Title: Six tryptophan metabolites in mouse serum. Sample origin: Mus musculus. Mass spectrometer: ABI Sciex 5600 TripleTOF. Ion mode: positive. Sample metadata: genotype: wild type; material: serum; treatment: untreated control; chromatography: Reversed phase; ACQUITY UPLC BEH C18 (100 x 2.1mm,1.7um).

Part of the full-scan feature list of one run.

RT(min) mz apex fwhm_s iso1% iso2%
19.68 98.4485 3.1e2 21 - -
19.68 384.7602 3.0e2 26 - -
19.72 361.7955 7.5e2 21 - -
19.72 95.9534 5.7e2 31 - -
19.72 482.7147 5.5e2 17 - -
19.72 632.6151 4.7e2 21 - -
19.72 478.7207 4.2e2 12 - -
19.72 261.8705 3.5e2 26 - -
19.72 276.3242 3.5e2 14 - -
19.72 526.7167 2.9e2 17 - -
19.76 597.6487 7.8e2 14 - -
19.76 589.6176 4.3e2 19 - -
19.76 677.6210 3.2e2 12 - -
19.76 97.9327 2.7e2 21 - -
19.80 419.7749 3.9e2 19 - -
19.80 185.9856 3.0e2 19 - -
